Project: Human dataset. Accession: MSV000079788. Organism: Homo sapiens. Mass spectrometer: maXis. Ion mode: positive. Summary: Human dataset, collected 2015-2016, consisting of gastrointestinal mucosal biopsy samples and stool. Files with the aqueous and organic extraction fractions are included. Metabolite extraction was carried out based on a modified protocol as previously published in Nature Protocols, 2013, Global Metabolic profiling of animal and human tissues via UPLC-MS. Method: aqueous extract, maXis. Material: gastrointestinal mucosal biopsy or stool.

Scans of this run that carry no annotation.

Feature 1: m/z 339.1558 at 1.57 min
• 129.102 / 30
• 137.067 / 19
• 146.059 / 16
• 148.070 / 18
• 149.070 / 84
• 150.073 / 17
• 152.070 / 17
• 165.104 / 27
• 166.089 / 31
• 179.127 / 17
• 193.097 / 29
• 197.031 / 25
• 204.125 / 22
• 220.059 / 16
• 221.091 / 100
• 222.095 / 17
• 223.105 / 17
• 227.096 / 19
• 239.102 / 17
• 245.107 / 17
• 250.105 / 18
• 257.093 / 22
• 262.098 / 16
• 276.113 / 18
• 278.181 / 17
• 321.185 / 18
• 323.155 / 16
• 337.182 / 24

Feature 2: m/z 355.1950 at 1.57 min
• 101.062 / 6
• 127.084 / 5
• 129.103 / 7
• 134.062 / 6
• 135.055 / 5
• 164.104 / 6
• 173.088 / 5
• 176.084 / 5
• 178.079 / 7
• 179.091 / 5
• 182.119 / 6
• 183.105 / 5
• 187.109 / 8
• 190.072 / 5
• 196.099 / 6
• 210.113 / 19
• 211.115 / 5
• 212.117 / 6
• 214.114 / 6
• 236.113 / 6
• 238.123 / 8
• 240.130 / 5
• 255.149 / 5
• 266.131 / 5
• 336.152 / 5
• 337.184 / 9
• 353.172 / 8
• 355.195 / 100

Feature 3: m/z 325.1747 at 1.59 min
• 95.056 / 7
• 107.062 / 11
• 125.072 / 8
• 126.070 / 8
• 129.100 / 10
• 133.080 / 11
• 136.079 / 7
• 149.106 / 8
• 153.068 / 7
• 159.087 / 8
• 168.068 / 7
• 172.075 / 11
• 179.084 / 8
• 184.107 / 7
• 189.102 / 17
• 192.105 / 7
• 193.093 / 8
• 195.110 / 9
• 201.086 / 7
• 201.129 / 9
• 207.111 / 100
• 208.113 / 13
• 210.114 / 11
• 224.114 / 8
• 225.120 / 28
• 262.021 / 7
• 323.169 / 10
• 325.173 / 96

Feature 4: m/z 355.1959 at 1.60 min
• 96.050 / 4
• 110.066 / 6
• 127.082 / 7
• 136.076 / 7
• 151.089 / 4
• 152.030 / 4
• 152.078 / 5
• 190.092 / 4
• 195.024 / 4
• 195.116 / 5
• 196.096 / 7
• 210.112 / 7
• 211.116 / 6
• 237.130 / 5
• 246.111 / 5
• 248.128 / 5
• 254.129 / 6
• 267.146 / 4
• 269.159 / 5
• 291.135 / 4
• 293.113 / 5
• 311.166 / 4
• 336.166 / 4
• 337.186 / 10
• 338.192 / 4
• 353.172 / 9
• 353.227 / 5
• 355.197 / 100

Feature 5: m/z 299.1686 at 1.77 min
• 116.072 / 14
• 138.061 / 13
• 142.087 / 13
• 156.135 / 14
• 157.134 / 24
• 158.118 / 13
• 162.055 / 20
• 167.081 / 17
• 168.076 / 15
• 184.135 / 17
• 188.066 / 14
• 190.028 / 14
• 201.104 / 13
• 202.024 / 13
• 203.077 / 13
• 207.156 / 15
• 208.034 / 27
• 211.105 / 19
• 226.045 / 20
• 233.099 / 15
• 233.128 / 13
• 255.074 / 13
• 255.139 / 15
• 264.016 / 15
• 297.096 / 15
• 297.146 / 27
• 297.184 / 19
• 299.169 / 100

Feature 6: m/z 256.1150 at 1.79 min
• 105.056 / 17
• 109.079 / 24
• 112.110 / 21
• 116.051 / 35
• 127.006 / 19
• 130.064 / 70
• 133.052 / 30
• 134.059 / 18
• 138.098 / 21
• 144.045 / 29
• 158.119 / 34
• 161.048 / 36
• 162.055 / 100
• 164.075 / 17
• 167.083 / 20
• 179.089 / 22
• 182.081 / 24
• 191.078 / 18
• 194.081 / 18
• 200.983 / 22
• 208.014 / 16
• 213.085 / 20
• 220.021 / 21
• 228.172 / 22
• 231.077 / 24
• 233.981 / 17
• 235.998 / 20
• 236.997 / 21

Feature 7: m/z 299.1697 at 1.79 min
• 110.096 / 12
• 120.080 / 8
• 136.037 / 8
• 138.053 / 9
• 150.054 / 8
• 152.067 / 11
• 154.096 / 15
• 157.136 / 13
• 159.101 / 10
• 164.079 / 10
• 172.107 / 8
• 177.102 / 9
• 181.110 / 8
• 193.097 / 9
• 199.113 / 8
• 213.131 / 11
• 216.031 / 9
• 226.047 / 14
• 227.088 / 8
• 239.146 / 8
• 240.119 / 8
• 246.003 / 10
• 253.118 / 8
• 281.110 / 10
• 282.188 / 9
• 297.144 / 18
• 297.180 / 8
• 299.172 / 100

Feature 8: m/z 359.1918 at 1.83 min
• 104.070 / 24
• 112.075 / 25
• 129.064 / 44
• 130.085 / 24
• 138.091 / 24
• 140.072 / 36
• 159.077 / 25
• 162.053 / 39
• 182.128 / 45
• 183.111 / 47
• 195.096 / 29
• 196.096 / 25
• 196.144 / 39
• 197.097 / 33
• 200.102 / 44
• 200.135 / 25
• 219.148 / 24
• 220.022 / 25
• 239.108 / 41
• 243.116 / 25
• 245.999 / 25
• 246.136 / 27
• 252.150 / 31
• 270.107 / 24
• 313.162 / 31
• 357.170 / 24
• 357.191 / 28
• 359.190 / 100

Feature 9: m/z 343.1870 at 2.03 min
• 101.058 / 23
• 112.071 / 17
• 124.038 / 24
• 127.089 / 16
• 128.070 / 17
• 129.102 / 18
• 138.056 / 19
• 141.102 / 45
• 148.079 / 17
• 150.092 / 24
• 152.105 / 23
• 155.116 / 16
• 166.087 / 33
• 168.101 / 18
• 169.096 / 25
• 180.103 / 38
• 183.061 / 24
• 186.124 / 28
• 200.139 / 23
• 215.137 / 26
• 218.114 / 16
• 219.070 / 16
• 223.105 / 18
• 224.091 / 36
• 301.172 / 15
• 307.162 / 23
• 341.181 / 20
• 343.185 / 100

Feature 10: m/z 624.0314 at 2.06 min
• 393.970 / 3
• 455.988 / 3
• 475.991 / 2
• 477.988 / 6
• 540.003 / 13
• 541.007 / 2
• 558.014 / 4
• 622.028 / 100
• 624.033 / 3

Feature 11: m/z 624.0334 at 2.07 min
• 393.971 / 3
• 455.987 / 2
• 475.992 / 3
• 477.989 / 5
• 540.005 / 13
• 558.014 / 5
• 622.029 / 100
• 624.031 / 2

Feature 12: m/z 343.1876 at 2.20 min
• 110.061 / 24
• 116.071 / 27
• 120.083 / 18
• 136.074 / 26
• 141.102 / 20
• 147.042 / 21
• 152.109 / 20
• 156.078 / 19
• 163.086 / 25
• 177.097 / 19
• 180.099 / 18
• 181.100 / 22
• 196.118 / 18
• 198.114 / 20
• 199.183 / 18
• 201.125 / 23
• 208.097 / 18
• 221.130 / 18
• 224.094 / 22
• 229.081 / 20
• 239.112 / 18
• 263.147 / 20
• 277.151 / 41
• 323.161 / 28
• 324.179 / 20
• 341.171 / 37
• 341.208 / 38
• 343.183 / 100

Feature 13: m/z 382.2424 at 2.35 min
• 110.071 / 100
• 111.075 / 30
• 136.074 / 33
• 152.071 / 31
• 153.060 / 34
• 159.044 / 25
• 161.073 / 34
• 165.052 / 25
• 171.080 / 28
• 178.136 / 34
• 192.104 / 27
• 194.118 / 36
• 196.096 / 30
• 202.089 / 25
• 210.131 / 26
• 223.155 / 53
• 236.087 / 36
• 238.129 / 40
• 240.128 / 25
• 241.115 / 27
• 251.148 / 28
• 254.118 / 25
• 264.131 / 32
• 274.100 / 28
• 310.105 / 26
• 324.130 / 24
• 362.148 / 26
• 366.204 / 24

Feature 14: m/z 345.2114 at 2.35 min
• 99.095 / 16
• 110.070 / 19
• 127.086 / 34
• 132.100 / 18
• 141.102 / 74
• 152.069 / 25
• 155.119 / 21
• 157.100 / 17
• 169.095 / 39
• 171.085 / 13
• 183.115 / 17
• 186.083 / 14
• 186.123 / 100
• 187.125 / 17
• 194.080 / 15
• 200.139 / 43
• 201.122 / 21
• 211.087 / 26
• 235.082 / 17
• 269.145 / 20
• 283.106 / 14
• 284.121 / 20
• 293.096 / 14
• 301.114 / 19
• 311.104 / 21
• 311.159 / 17
• 329.117 / 14
• 343.188 / 21

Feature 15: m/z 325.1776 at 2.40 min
• 101.063 / 21
• 110.070 / 20
• 123.073 / 18
• 128.989 / 19
• 136.076 / 34
• 152.071 / 18
• 164.073 / 56
• 164.105 / 22
• 165.069 / 19
• 166.083 / 20
• 180.101 / 35
• 182.086 / 23
• 185.163 / 20
• 189.103 / 20
• 192.105 / 21
• 194.114 / 23
• 207.113 / 100
• 208.128 / 27
• 209.127 / 19
• 210.113 / 53
• 211.110 / 19
• 218.117 / 21
• 246.086 / 19
• 279.133 / 20
• 305.150 / 25
• 307.173 / 31
• 323.166 / 24
• 323.196 / 22

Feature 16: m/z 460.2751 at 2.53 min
• 102.057 / 10
• 129.064 / 10
• 129.103 / 21
• 130.050 / 10
• 157.132 / 17
• 159.082 / 10
• 159.113 / 100
• 160.115 / 14
• 161.091 / 21
• 161.116 / 11
• 181.057 / 10
• 183.107 / 11
• 185.128 / 36
• 187.106 / 35
• 201.126 / 12
• 203.071 / 11
• 214.112 / 10
• 215.143 / 14
• 240.127 / 15
• 243.131 / 10
• 255.172 / 10
• 300.194 / 18
• 310.177 / 12
• 313.131 / 12
• 328.116 / 10
• 364.681 / 10
• 445.206 / 15
• 458.173 / 12

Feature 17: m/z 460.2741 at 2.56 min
• 114.088 / 9
• 129.101 / 9
• 130.107 / 8
• 157.133 / 43
• 158.096 / 16
• 158.142 / 9
• 159.112 / 100
• 160.112 / 13
• 161.095 / 11
• 163.040 / 9
• 184.111 / 9
• 185.128 / 30
• 187.106 / 71
• 187.139 / 13
• 188.105 / 9
• 201.120 / 9
• 211.103 / 8
• 221.132 / 9
• 226.117 / 10
• 230.085 / 10
• 231.111 / 9
• 274.174 / 13
• 296.131 / 9
• 300.107 / 9
• 300.193 / 9
• 311.121 / 10
• 397.221 / 8
• 443.151 / 11

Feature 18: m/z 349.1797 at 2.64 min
• 101.058 / 7
• 120.079 / 5
• 129.102 / 5
• 134.057 / 6
• 136.076 / 12
• 142.084 / 5
• 149.070 / 7
• 156.082 / 5
• 159.093 / 5
• 167.083 / 5
• 170.064 / 5
• 173.127 / 6
• 175.102 / 5
• 188.107 / 5
• 197.120 / 6
• 201.119 / 5
• 230.122 / 5
• 231.112 / 16
• 234.117 / 4
• 239.082 / 5
• 249.122 / 9
• 268.111 / 5
• 288.102 / 5
• 311.097 / 5
• 331.136 / 7
• 332.140 / 5
• 347.146 / 5
• 349.180 / 100

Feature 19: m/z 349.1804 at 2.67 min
• 110.070 / 10
• 122.064 / 9
• 129.101 / 20
• 132.080 / 10
• 136.076 / 11
• 149.068 / 7
• 166.078 / 7
• 170.060 / 10
• 178.085 / 10
• 188.078 / 9
• 188.111 / 9
• 191.081 / 11
• 208.075 / 9
• 209.128 / 7
• 211.086 / 9
• 213.088 / 12
• 217.094 / 8
• 227.109 / 10
• 231.114 / 23
• 249.125 / 19
• 258.148 / 7
• 286.109 / 9
• 287.098 / 8
• 291.135 / 12
• 316.148 / 7
• 331.133 / 8
• 347.161 / 10
• 349.178 / 100

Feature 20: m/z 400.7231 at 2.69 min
• 107.049 / 18
• 110.067 / 17
• 115.085 / 17
• 115.961 / 18
• 120.080 / 100
• 129.101 / 21
• 136.075 / 59
• 139.037 / 15
• 143.118 / 15
• 159.114 / 26
• 173.094 / 15
• 175.117 / 18
• 181.096 / 25
• 188.114 / 19
• 194.119 / 23
• 208.103 / 19
• 215.111 / 27
• 215.139 / 16
• 219.147 / 32
• 222.115 / 15
• 229.155 / 17
• 237.134 / 17
• 279.124 / 17
• 292.157 / 17
• 312.166 / 37
• 329.196 / 32
• 384.214 / 21
• 399.207 / 21

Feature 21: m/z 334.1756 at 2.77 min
• 105.035 / 6
• 105.071 / 5
• 112.064 / 6
• 113.059 / 11
• 114.065 / 19
• 120.079 / 10
• 129.104 / 7
• 130.063 / 8
• 137.093 / 6
• 144.082 / 7
• 161.096 / 18
• 174.092 / 6
• 178.085 / 7
• 178.123 / 6
• 181.085 / 25
• 182.093 / 20
• 198.089 / 5
• 199.095 / 100
• 200.101 / 38
• 211.116 / 5
• 215.117 / 5
• 248.137 / 12
• 261.146 / 9
• 264.129 / 5
• 290.148 / 19
• 305.158 / 6
• 332.153 / 10
• 334.176 / 84

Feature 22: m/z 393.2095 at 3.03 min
• 110.070 / 6
• 119.048 / 5
• 120.080 / 11
• 129.104 / 6
• 136.076 / 6
• 165.056 / 4
• 181.099 / 4
• 182.085 / 4
• 184.094 / 4
• 185.056 / 5
• 185.165 / 13
• 188.067 / 4
• 192.071 / 4
• 201.123 / 8
• 205.103 / 5
• 225.086 / 4
• 231.110 / 4
• 249.174 / 4
• 251.139 / 6
• 263.134 / 4
• 264.110 / 5
• 272.099 / 5
• 278.140 / 4
• 347.127 / 4
• 375.174 / 4
• 376.187 / 4
• 391.179 / 8
• 393.208 / 100

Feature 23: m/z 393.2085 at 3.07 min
• 110.069 / 18
• 120.081 / 25
• 129.102 / 12
• 130.065 / 12
• 130.090 / 13
• 136.076 / 21
• 154.082 / 11
• 164.115 / 10
• 166.087 / 15
• 168.100 / 13
• 175.122 / 12
• 180.103 / 10
• 185.165 / 18
• 186.089 / 10
• 192.076 / 11
• 198.071 / 11
• 201.118 / 16
• 249.159 / 18
• 253.160 / 10
• 259.098 / 10
• 260.089 / 12
• 271.137 / 12
• 284.093 / 10
• 290.106 / 10
• 293.111 / 16
• 295.147 / 11
• 391.186 / 15
• 393.207 / 100

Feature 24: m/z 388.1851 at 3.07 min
• 120.082 / 100
• 130.049 / 39
• 133.064 / 79
• 136.074 / 53
• 141.024 / 27
• 143.082 / 31
• 147.115 / 30
• 150.055 / 48
• 157.095 / 28
• 158.100 / 29
• 159.031 / 31
• 160.076 / 26
• 177.040 / 27
• 185.059 / 28
• 197.131 / 35
• 226.102 / 26
• 227.107 / 29
• 228.098 / 32
• 241.136 / 32
• 247.105 / 27
• 261.112 / 47
• 284.109 / 38
• 295.130 / 28
• 339.107 / 26
• 340.130 / 36
• 370.173 / 40
• 386.169 / 52
• 388.187 / 95

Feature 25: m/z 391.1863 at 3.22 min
• 101.058 / 3
• 110.072 / 1
• 120.080 / 2
• 129.101 / 2
• 136.075 / 3
• 143.117 / 2
• 166.086 / 2
• 173.071 / 7
• 173.127 / 3
• 180.096 / 1
• 187.092 / 1
• 201.122 / 3
• 223.108 / 1
• 227.115 / 2
• 228.123 / 1
• 245.128 / 8
• 246.131 / 2
• 255.080 / 1
• 255.106 / 1
• 273.123 / 59
• 274.126 / 14
• 275.130 / 2
• 289.124 / 2
• 291.132 / 14
• 292.135 / 1
• 374.144 / 1
• 374.181 / 2
• 391.186 / 100

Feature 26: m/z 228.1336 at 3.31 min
• 91.053 / 5
• 105.072 / 4
• 128.053 / 4
• 128.969 / 3
• 134.097 / 4
• 136.076 / 4
• 138.088 / 3
• 141.022 / 3
• 141.053 / 6
• 142.057 / 3
• 149.098 / 4
• 153.057 / 6
• 154.065 / 33
• 155.064 / 12
• 158.094 / 3
• 162.093 / 4
• 166.124 / 4
• 170.994 / 3
• 179.061 / 3
• 180.068 / 8
• 180.104 / 5
• 181.076 / 100
• 182.079 / 15
• 194.118 / 3
• 199.086 / 34
• 200.089 / 8
• 201.097 / 3
• 209.070 / 6

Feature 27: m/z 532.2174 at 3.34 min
• 110.071 / 11
• 114.100 / 9
• 120.080 / 10
• 129.101 / 10
• 136.078 / 12
• 143.118 / 9
• 156.076 / 9
• 157.130 / 11
• 181.097 / 13
• 185.125 / 10
• 187.067 / 9
• 187.111 / 15
• 187.139 / 11
• 215.133 / 16
• 237.089 / 9
• 240.136 / 9
• 243.135 / 9
• 265.087 / 12
• 275.090 / 25
• 293.077 / 14
• 325.107 / 11
• 423.191 / 9
• 473.141 / 100
• 474.143 / 35
• 475.149 / 8
• 529.224 / 11
• 530.281 / 12
• 532.213 / 18

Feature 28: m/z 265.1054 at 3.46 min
• 91.054 / 25
• 107.071 / 22
• 119.087 / 22
• 120.083 / 25
• 133.105 / 25
• 136.046 / 24
• 136.076 / 25
• 139.004 / 34
• 146.058 / 26
• 150.093 / 25
• 162.101 / 23
• 163.040 / 25
• 165.135 / 42
• 167.083 / 40
• 177.062 / 25
• 183.154 / 31
• 185.063 / 29
• 191.079 / 30
• 195.064 / 25
• 201.095 / 25
• 202.134 / 25
• 221.045 / 46
• 239.058 / 52
• 239.092 / 30
• 257.073 / 26
• 261.062 / 22
• 263.133 / 28
• 265.102 / 100

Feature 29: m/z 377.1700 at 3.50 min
• 120.081 / 16
• 127.052 / 7
• 129.101 / 10
• 130.055 / 7
• 147.073 / 7
• 150.091 / 7
• 159.074 / 6
• 164.067 / 6
• 177.064 / 8
• 187.083 / 6
• 188.073 / 6
• 191.074 / 11
• 223.071 / 6
• 231.112 / 8
• 233.162 / 38
• 235.145 / 9
• 244.098 / 7
• 246.128 / 6
• 259.106 / 6
• 277.119 / 100
• 278.121 / 12
• 279.164 / 6
• 283.112 / 6
• 301.114 / 10
• 347.118 / 11
• 360.182 / 9
• 375.187 / 15
• 377.170 / 38

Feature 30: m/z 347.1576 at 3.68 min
• 110.070 / 19
• 120.080 / 11
• 129.105 / 15
• 137.024 / 23
• 146.096 / 21
• 148.075 / 13
• 166.100 / 13
• 187.144 / 25
• 190.085 / 11
• 204.065 / 35
• 213.102 / 12
• 222.072 / 16
• 223.072 / 11
• 225.097 / 14
• 239.071 / 13
• 247.146 / 16
• 249.053 / 13
• 249.123 / 23
• 250.062 / 13
• 267.064 / 28
• 268.070 / 19
• 281.080 / 13
• 285.073 / 12
• 287.110 / 13
• 303.168 / 11
• 331.171 / 13
• 345.140 / 21
• 347.157 / 100

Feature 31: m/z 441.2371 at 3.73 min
• 121.083 / 6
• 126.090 / 9
• 129.105 / 6
• 130.085 / 5
• 136.076 / 10
• 151.081 / 5
• 178.084 / 6
• 179.113 / 5
• 180.098 / 6
• 188.074 / 5
• 194.117 / 5
• 209.093 / 8
• 209.135 / 5
• 215.142 / 5
• 219.081 / 8
• 227.116 / 5
• 228.101 / 5
• 229.153 / 6
• 243.125 / 17
• 244.133 / 10
• 298.142 / 6
• 306.179 / 5
• 316.155 / 100
• 317.158 / 15
• 360.150 / 6
• 378.236 / 5
• 439.215 / 6
• 439.263 / 6

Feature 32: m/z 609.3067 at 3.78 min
• 116.072 / 2
• 120.080 / 2
• 129.100 / 2
• 136.077 / 4
• 159.098 / 2
• 180.101 / 2
• 182.080 / 3
• 183.152 / 2
• 187.104 / 2
• 194.126 / 2
• 197.126 / 2
• 201.123 / 2
• 213.127 / 2
• 247.148 / 3
• 253.130 / 2
• 258.109 / 2
• 335.090 / 2
• 374.164 / 2
• 375.179 / 2
• 432.187 / 2
• 439.171 / 2
• 507.190 / 2
• 512.208 / 2
• 521.127 / 2
• 576.211 / 2
• 607.267 / 2
• 607.307 / 2
• 609.308 / 100

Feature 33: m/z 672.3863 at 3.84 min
• 136.078 / 32
• 187.072 / 34
• 187.108 / 61
• 197.129 / 37
• 199.178 / 61
• 213.125 / 27
• 215.139 / 73
• 227.102 / 32
• 229.155 / 28
• 231.093 / 30
• 242.148 / 46
• 243.135 / 100
• 244.136 / 26
• 260.158 / 43
• 300.188 / 36
• 312.131 / 29
• 315.127 / 45
• 333.107 / 29
• 356.225 / 30
• 372.175 / 37
• 376.185 / 28
• 377.172 / 29
• 411.222 / 33
• 412.219 / 29
• 427.222 / 34
• 429.231 / 28
• 670.291 / 34
• 672.394 / 38

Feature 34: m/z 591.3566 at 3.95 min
• 129.102 / 38
• 130.086 / 41
• 133.086 / 45
• 136.076 / 60
• 156.078 / 29
• 167.119 / 32
• 177.112 / 100
• 180.101 / 60
• 181.092 / 29
• 201.123 / 34
• 213.158 / 30
• 215.140 / 44
• 226.114 / 31
• 229.155 / 55
• 261.161 / 36
• 264.130 / 31
• 273.137 / 38
• 283.137 / 33
• 285.127 / 36
• 314.120 / 31
• 327.135 / 34
• 329.147 / 33
• 347.159 / 33
• 391.139 / 38
• 472.171 / 34
• 545.278 / 33
• 555.209 / 32
• 572.200 / 32

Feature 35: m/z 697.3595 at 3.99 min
• 116.070 / 1
• 133.062 / 1
• 136.076 / 1
• 166.085 / 1
• 169.097 / 1
• 180.102 / 1
• 181.052 / 1
• 196.098 / 1
• 201.127 / 1
• 213.084 / 1
• 229.121 / 1
• 229.154 / 1
• 245.111 / 1
• 249.118 / 1
• 327.151 / 1
• 328.136 / 1
• 342.139 / 1
• 349.171 / 1
• 388.193 / 1
• 399.159 / 1
• 440.283 / 1
• 452.138 / 1
• 481.169 / 1
• 493.233 / 1
• 514.203 / 1
• 536.282 / 1
• 695.313 / 1
• 697.361 / 100

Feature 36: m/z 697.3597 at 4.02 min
• 129.102 / 1
• 132.102 / 1
• 147.113 / 1
• 155.080 / 1
• 159.089 / 1
• 175.121 / 1
• 180.098 / 1
• 182.080 / 1
• 187.107 / 1
• 227.108 / 1
• 245.115 / 2
• 249.180 / 1
• 295.118 / 1
• 319.163 / 1
• 357.183 / 1
• 407.160 / 1
• 407.223 / 1
• 413.133 / 1
• 415.213 / 1
• 508.206 / 1
• 520.251 / 1
• 553.203 / 1
• 559.654 / 1
• 569.224 / 1
• 616.242 / 1
• 677.284 / 1
• 695.373 / 1
• 697.361 / 100

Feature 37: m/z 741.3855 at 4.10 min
• 111.045 / 1
• 114.104 / 1
• 129.102 / 1
• 133.062 / 1
• 136.073 / 1
• 159.081 / 1
• 164.070 / 2
• 168.105 / 1
• 182.083 / 2
• 185.094 / 1
• 211.112 / 1
• 251.115 / 1
• 307.147 / 1
• 325.177 / 1
• 341.173 / 1
• 350.161 / 1
• 376.101 / 1
• 404.128 / 1
• 413.180 / 1
• 417.198 / 1
• 420.166 / 1
• 421.148 / 1
• 435.221 / 1
• 494.219 / 1
• 731.313 / 1
• 738.381 / 1
• 739.401 / 1
• 741.386 / 100

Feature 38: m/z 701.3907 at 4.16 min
• 114.104 / 1
• 129.101 / 1
• 136.077 / 1
• 150.057 / 1
• 164.070 / 1
• 180.102 / 2
• 182.081 / 2
• 196.096 / 1
• 201.122 / 1
• 203.133 / 1
• 213.158 / 1
• 229.155 / 1
• 233.170 / 1
• 244.128 / 2
• 261.155 / 1
• 263.140 / 3
• 270.179 / 1
• 347.157 / 1
• 399.195 / 1
• 441.126 / 1
• 445.104 / 1
• 514.258 / 1
• 601.821 / 1
• 698.261 / 1
• 698.362 / 2
• 699.234 / 1
• 699.357 / 1
• 701.391 / 100

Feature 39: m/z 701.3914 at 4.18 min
• 136.075 / 3
• 147.073 / 2
• 180.101 / 3
• 182.079 / 3
• 187.108 / 2
• 196.095 / 2
• 201.123 / 2
• 229.117 / 2
• 229.151 / 2
• 235.149 / 3
• 244.132 / 3
• 245.110 / 2
• 251.095 / 2
• 261.160 / 3
• 263.141 / 2
• 306.166 / 2
• 313.127 / 2
• 358.221 / 2
• 370.115 / 2
• 377.159 / 3
• 383.167 / 2
• 402.173 / 2
• 426.159 / 2
• 698.291 / 2
• 698.367 / 3
• 699.314 / 3
• 699.368 / 4
• 701.391 / 100

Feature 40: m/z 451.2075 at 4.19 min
• 107.048 / 30
• 120.080 / 54
• 129.100 / 68
• 136.073 / 44
• 137.022 / 43
• 154.074 / 30
• 168.104 / 44
• 180.100 / 100
• 188.075 / 33
• 192.104 / 33
• 194.117 / 58
• 204.101 / 31
• 208.101 / 37
• 210.076 / 31
• 233.126 / 31
• 236.134 / 32
• 247.108 / 41
• 247.145 / 49
• 255.115 / 31
• 259.074 / 31
• 271.106 / 32
• 290.145 / 36
• 291.134 / 34
• 307.127 / 62
• 391.187 / 30
• 433.193 / 34
• 434.203 / 33
• 449.224 / 37

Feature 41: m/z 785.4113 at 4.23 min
• 120.080 / 2
• 126.090 / 2
• 130.051 / 2
• 130.084 / 2
• 143.116 / 2
• 164.075 / 2
• 180.101 / 2
• 182.083 / 3
• 196.097 / 3
• 201.083 / 2
• 215.142 / 3
• 229.150 / 2
• 245.116 / 2
• 291.169 / 2
• 301.121 / 2
• 312.113 / 2
• 315.137 / 2
• 343.077 / 3
• 375.180 / 2
• 380.176 / 2
• 409.130 / 2
• 411.217 / 2
• 452.192 / 2
• 468.212 / 2
• 661.213 / 2
• 764.297 / 2
• 783.301 / 3
• 785.412 / 100

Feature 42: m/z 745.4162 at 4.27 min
• 120.082 / 3
• 163.033 / 2
• 175.118 / 2
• 194.116 / 2
• 198.084 / 2
• 245.074 / 2
• 281.105 / 2
• 300.167 / 3
• 332.111 / 2
• 347.152 / 3
• 361.130 / 2
• 369.064 / 3
• 385.255 / 2
• 387.077 / 3
• 389.189 / 2
• 390.160 / 3
• 408.189 / 2
• 415.163 / 4
• 421.168 / 2
• 451.212 / 2
• 455.242 / 2
• 541.722 / 2
• 557.164 / 6
• 559.162 / 3
• 742.386 / 5
• 743.300 / 2
• 743.398 / 4
• 745.417 / 100

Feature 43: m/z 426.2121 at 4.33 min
• 110.072 / 36
• 120.080 / 48
• 136.077 / 38
• 150.093 / 38
• 173.088 / 31
• 180.103 / 48
• 188.073 / 39
• 190.047 / 70
• 201.119 / 49
• 210.112 / 87
• 224.099 / 34
• 230.115 / 30
• 248.088 / 31
• 253.123 / 48
• 259.111 / 42
• 264.137 / 30
• 279.168 / 43
• 290.103 / 41
• 297.120 / 35
• 299.142 / 32
• 310.107 / 63
• 311.111 / 40
• 407.203 / 40
• 408.136 / 30
• 410.157 / 100
• 424.180 / 35
• 424.239 / 53
• 426.211 / 89

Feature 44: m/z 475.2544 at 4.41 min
• 120.078 / 9
• 125.069 / 12
• 126.091 / 10
• 129.100 / 9
• 132.097 / 13
• 138.098 / 14
• 153.069 / 12
• 164.068 / 12
• 171.078 / 13
• 178.096 / 15
• 180.102 / 88
• 181.054 / 9
• 181.106 / 15
• 183.077 / 11
• 183.111 / 10
• 184.075 / 15
• 187.145 / 11
• 200.137 / 11
• 210.120 / 11
• 234.123 / 10
• 263.136 / 12
• 290.148 / 12
• 313.139 / 11
• 349.177 / 9
• 350.168 / 16
• 415.231 / 11
• 472.200 / 10
• 475.251 / 100

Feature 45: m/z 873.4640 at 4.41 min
• 156.075 / 3
• 164.068 / 3
• 180.099 / 6
• 182.081 / 6
• 206.077 / 3
• 263.144 / 4
• 293.184 / 3
• 314.164 / 4
• 364.161 / 3
• 400.189 / 4
• 409.123 / 3
• 412.215 / 3
• 431.176 / 3
• 437.170 / 4
• 452.233 / 3
• 462.203 / 4
• 463.188 / 4
• 473.211 / 3
• 495.167 / 3
• 499.224 / 3
• 514.284 / 3
• 536.173 / 3
• 625.317 / 4
• 627.326 / 3
• 687.868 / 3
• 704.255 / 4
• 870.283 / 4
• 873.465 / 100

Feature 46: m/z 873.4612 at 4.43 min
• 129.096 / 9
• 137.080 / 6
• 164.071 / 6
• 180.105 / 8
• 182.082 / 16
• 201.123 / 6
• 211.142 / 7
• 289.151 / 7
• 305.180 / 7
• 317.134 / 6
• 349.118 / 6
• 353.209 / 7
• 370.147 / 6
• 403.135 / 6
• 445.252 / 6
• 449.205 / 6
• 451.204 / 6
• 471.159 / 6
• 509.207 / 6
• 518.248 / 6
• 525.193 / 6
• 532.267 / 6
• 537.267 / 6
• 592.239 / 6
• 814.402 / 6
• 870.415 / 6
• 871.376 / 7
• 873.465 / 100

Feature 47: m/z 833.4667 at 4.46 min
• 136.072 / 5
• 180.107 / 8
• 182.079 / 12
• 205.103 / 6
• 211.091 / 8
• 213.158 / 6
• 220.116 / 6
• 229.097 / 5
• 244.123 / 6
• 263.135 / 7
• 305.187 / 11
• 314.143 / 6
• 353.217 / 5
• 370.165 / 5
• 374.159 / 6
• 380.158 / 6
• 400.184 / 5
• 463.160 / 5
• 484.252 / 5
• 498.233 / 8
• 554.221 / 5
• 778.214 / 6
• 814.361 / 5
• 829.435 / 10
• 830.449 / 5
• 831.356 / 8
• 831.449 / 5
• 833.469 / 100

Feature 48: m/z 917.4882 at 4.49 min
• 130.086 / 5
• 169.133 / 5
• 181.106 / 5
• 182.082 / 8
• 199.097 / 5
• 207.110 / 6
• 255.147 / 6
• 305.185 / 16
• 315.167 / 8
• 329.136 / 5
• 367.241 / 5
• 383.219 / 6
• 390.192 / 5
• 396.239 / 6
• 414.248 / 5
• 424.175 / 7
• 524.201 / 6
• 547.236 / 5
• 551.235 / 5
• 563.150 / 5
• 571.729 / 6
• 575.198 / 5
• 579.343 / 6
• 588.224 / 7
• 589.262 / 5
• 715.325 / 6
• 915.382 / 6
• 917.492 / 100

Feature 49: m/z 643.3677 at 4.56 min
• 138.091 / 5
• 166.087 / 27
• 167.091 / 2
• 168.100 / 6
• 180.102 / 60
• 181.105 / 7
• 245.165 / 15
• 246.165 / 3
• 287.177 / 3
• 305.186 / 100
• 306.188 / 17
• 307.192 / 3

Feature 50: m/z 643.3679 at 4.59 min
• 138.092 / 5
• 166.087 / 21
• 167.090 / 3
• 168.102 / 6
• 180.102 / 52
• 181.105 / 6
• 245.164 / 12
• 246.167 / 2
• 287.177 / 3
• 305.186 / 100
• 306.189 / 17
• 307.194 / 3

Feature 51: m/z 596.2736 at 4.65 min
• 120.082 / 10
• 126.092 / 6
• 138.090 / 6
• 156.075 / 6
• 164.069 / 6
• 166.088 / 8
• 168.101 / 11
• 180.101 / 44
• 182.082 / 10
• 200.047 / 5
• 258.109 / 10
• 290.135 / 28
• 292.095 / 100
• 293.098 / 18
• 294.091 / 11
• 305.184 / 16
• 343.129 / 6
• 345.179 / 17
• 346.185 / 5
• 361.180 / 5
• 379.145 / 5
• 438.233 / 5
• 470.195 / 8
• 470.261 / 23
• 472.240 / 27
• 473.249 / 7
• 577.259 / 7
• 594.332 / 10
